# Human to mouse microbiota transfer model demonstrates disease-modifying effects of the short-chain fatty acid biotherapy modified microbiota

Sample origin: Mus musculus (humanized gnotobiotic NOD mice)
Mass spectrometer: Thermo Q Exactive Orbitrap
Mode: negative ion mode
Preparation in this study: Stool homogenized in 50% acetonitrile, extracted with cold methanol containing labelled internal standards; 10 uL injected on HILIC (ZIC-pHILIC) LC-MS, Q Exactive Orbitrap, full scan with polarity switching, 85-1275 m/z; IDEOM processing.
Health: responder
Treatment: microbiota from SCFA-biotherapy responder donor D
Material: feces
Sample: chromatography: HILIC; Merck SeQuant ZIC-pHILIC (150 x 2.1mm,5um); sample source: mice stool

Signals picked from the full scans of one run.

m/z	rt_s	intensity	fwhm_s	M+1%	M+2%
379.2122	455	2.4e6	5	-	-
414.0876	455	2.4e6	9	-	-
352.1034	455	2.4e6	6	-	-
151.0581	455	2.3e6	5	-	-
380.1829	455	2.3e6	6	-	-
528.2631	455	2.3e6	5	-	-
324.1565	455	2.2e6	6	-	-
259.1183	455	2.2e6	7	-	-
261.0877	455	2.2e6	13	-	-
300.1083	455	2.2e6	8	-	-
298.0920	455	2.2e6	6	-	-
157.0505	455	2.1e6	8	-	-
151.0512	455	2.1e6	7	-	-
207.0667	455	2.1e6	5	-	-
233.1031	455	2.1e6	6	-	-
273.0983	455	2.0e6	9	-	-
262.0723	455	2.0e6	9	-	-
274.0388	455	2.0e6	9	-	-
357.1668	455	2.0e6	5	-	-
126.0559	455	2.0e6	7	-	-
242.0665	455	1.9e6	22	-	-
450.2240	455	1.9e6	5	-	-
349.1402	455	1.9e6	12	-	-
421.2593	455	1.8e6	5	-	-
141.0557	455	1.8e6	11	-	-
182.0820	455	1.8e6	8	-	-
284.1113	455	1.8e6	6	-	-
250.1080	455	1.8e6	6	-	-
273.0442	455	1.7e6	10	-	-
353.0872	455	1.7e6	12	-	-
365.0867	455	1.7e6	11	-	-
279.1226	455	1.6e6	9	-	-
123.0450	455	1.6e6	13	-	-
179.0460	455	1.6e6	5	-	-
123.0323	455	1.6e6	11	-	-
396.1289	455	1.6e6	10	-	-
376.1039	455	1.6e6	10	-	-
96.9598	455	1.6e6	5	-	-
429.1983	455	1.5e6	8	-	-
313.0927	455	1.5e6	12	-	-
349.2014	455	1.4e6	13	-	-
142.0508	455	1.4e6	9	-	-
196.5952	455	1.3e6	9	-	-
421.1607	456	3.2e6	7	-	-
583.2916	456	3.1e6	5	-	-
263.0702	456	3.0e6	8	-	-
539.2502	456	3.0e6	5	-	-
287.1497	456	3.0e6	10	-	-
281.1394	456	3.0e6	7	-	-
139.0399	456	2.7e6	10	-	-
101.0242	456	2.6e6	9	-	-
129.0555	456	2.6e6	7	-	-
547.2760	456	2.6e6	8	-	-
210.0875	456	2.6e6	5	-	-
272.1614	456	2.6e6	11	-	-
348.1087	456	2.5e6	6	-	-
343.1021	456	2.5e6	11	-	-
306.0983	456	2.4e6	9	-	-
289.0919	456	2.4e6	8	-	-
278.1030	456	2.3e6	7	-	-
200.0564	456	2.3e6	12	-	-
328.1517	456	2.3e6	12	-	-
192.0666	456	2.3e6	8	-	-
236.0926	456	2.3e6	7	-	-
284.0774	456	2.3e6	7	-	-
197.0930	456	2.3e6	16	-	-
259.1302	456	2.2e6	9	-	-
380.1343	456	2.2e6	9	-	-
150.0312	456	2.1e6	7	-	-
245.1393	456	2.1e6	9	-	-
276.0876	456	2.1e6	7	-	-
171.0661	456	2.0e6	7	-	-
213.0878	456	2.0e6	45	-	-
280.1184	456	2.0e6	9	-	-
85.0293	456	2.0e6	6	-	-
219.0873	456	2.0e6	6	-	-
349.0923	456	1.9e6	7	-	-
165.0668	456	1.9e6	6	-	-
393.1665	456	1.7e6	7	-	-
260.0572	456	1.7e6	7	-	-
297.0611	456	1.7e6	10	-	-
427.1304	456	1.7e6	4	-	-
94.0296	456	1.7e6	6	-	-
322.1412	456	1.6e6	24	-	-
338.1232	456	1.6e6	9	-	-
137.0242	456	1.5e6	9	-	-
218.0463	456	1.4e6	10	-	-
174.0228	456	1.4e6	9	-	-
169.0505	457	3.3e6	14	-	-
119.0171	457	3.3e6	7	-	-
128.0351	457	3.3e6	10	-	-
286.0927	457	3.0e6	14	-	-
222.0770	457	2.6e6	20	-	-
365.1348	457	2.6e6	8	-	-
213.0409	457	2.6e6	10	-	-
281.0662	457	2.2e6	10	-	-
155.0349	457	2.2e6	10	-	-
485.2199	457	2.2e6	4	-	-
216.0776	457	2.2e6	8	-	-
200.0926	457	2.1e6	23	-	-
230.1030	457	2.1e6	8	-	-
247.0823	457	2.0e6	15	-	-
229.1081	457	1.9e6	8	-	-
394.1134	457	1.9e6	8	-	-
267.0874	457	1.8e6	5	-	-
170.0458	457	1.7e6	12	-	-
87.0086	457	1.7e6	8	-	-
144.0664	457	1.6e6	19	-	-
235.0720	457	1.6e6	12	-	-
350.0881	457	1.4e6	18	-	-
309.0610	457	1.2e6	10	-	-
228.0507	458	3.2e6	10	-	-
182.0458	458	2.9e6	10	-	-
175.0610	458	2.8e6	14	-	-
186.0228	458	2.5e6	14	-	-
375.1771	458	2.0e6	9	-	-
303.0723	458	1.9e6	5	-	-
217.1080	458	1.7e6	13	-	-
367.1027	458	1.7e6	5	-	-
233.0456	458	1.6e6	10	-	-
357.0800	458	1.5e6	8	-	-
183.0300	458	1.5e6	7	-	-
207.0862	458	1.4e6	5	-	-
231.0874	458	1.3e6	8	-	-
256.0822	459	2.9e6	11	-	-
201.0406	459	2.5e6	13	-	-
159.0297	459	2.1e6	12	-	-
241.0352	459	2.0e6	10	-	-
221.0123	459	1.5e6	5	-	-
276.0544	459	1.3e6	7	-	-
249.0074	459	1.2e6	5	-	-
275.0773	459	1.2e6	33	-	-
233.0666	460	2.7e6	16	-	-
167.0460	460	1.9e6	8	-	-
168.0301	460	1.3e6	9	-	-
367.1619	461	1.1e6	21	-	-
219.5875	461	9.2e5	6	-	-
145.0505	462	2.3e6	24	-	-
217.0353	462	1.0e6	11	-	-
220.0726	463	3.3e6	14	-	-
277.0714	463	2.6e6	19	-	-
211.0721	463	2.0e6	23	-	-
297.1449	463	9.7e5	12	-	-
332.0442	463	9.1e5	12	-	-
114.9361	463	8.9e5	39	-	-
299.1250	463	8.4e5	8	-	-
174.0972	463	7.4e5	31	-	-
457.3677	463	7.0e5	28	-	-
329.0835	464	1.7e6	13	-	-
96.0453	464	1.4e6	10	-	-
219.0779	464	1.1e6	12	-	-
123.0563	464	5.4e5	5	-	-
211.5680	464	5.3e5	6	-	-
210.9916	465	1.7e6	10	-	-
289.5657	465	7.5e5	18	-	-
168.0123	465	4.9e5	5	-	-
166.0143	465	1.5e6	11	-	-
293.1755	465	9.8e5	168	-	-
374.1345	465	8.5e5	25	-	-
171.0297	466	3.1e6	17	-	-
134.0610	466	1.5e6	12	-	-
265.1075	466	1.3e6	11	-	-
373.1288	466	7.0e5	11	-	-
204.0591	466	5.9e5	15	-	-
318.1095	468	2.7e6	27	23	-
188.0562	468	2.0e6	21	-	-
313.1050	468	9.8e5	31	-	-
309.1454	468	9.8e5	20	-	-
183.0774	468	6.9e5	21	-	-
217.0174	468	5.8e5	8	-	-
492.1261	468	5.1e5	5	-	-
387.0681	468	4.7e5	10	-	-
222.0885	469	2.4e6	22	-	-
249.0878	469	2.0e6	14	-	-
179.0347	469	1.7e6	26	-	-
229.0826	469	1.6e6	21	-	-
281.1256	469	9.3e5	28	-	-
610.1474	469	8.1e5	44	-	-
197.0124	469	6.6e5	12	-	-
246.0446	469	4.1e5	5	-	-
157.9914	470	7.0e5	7	-	-
164.0715	470	6.3e5	25	-	-
168.0776	470	4.8e5	12	-	-
165.0292	471	1.9e6	7	-	-
315.1075	471	9.2e5	15	-	-
349.0018	471	8.6e5	25	-	-
256.2361	471	8.0e5	54	-	-
228.0334	471	7.5e5	27	-	-
254.1144	471	7.2e5	34	-	-
171.0661	471	4.6e5	8	-	-
421.1585	471	4.3e5	6	-	-
491.1249	472	2.4e6	14	-	-
181.0687	472	1.4e6	22	-	-
343.0992	472	1.1e6	17	-	-
432.1223	472	8.8e5	21	-	-
363.1446	472	8.1e5	20	-	-
232.0722	472	6.3e5	14	-	-
261.0612	472	6.0e5	5	-	-
182.0292	472	4.8e5	8	-	-
357.1655	472	3.8e5	5	-	-
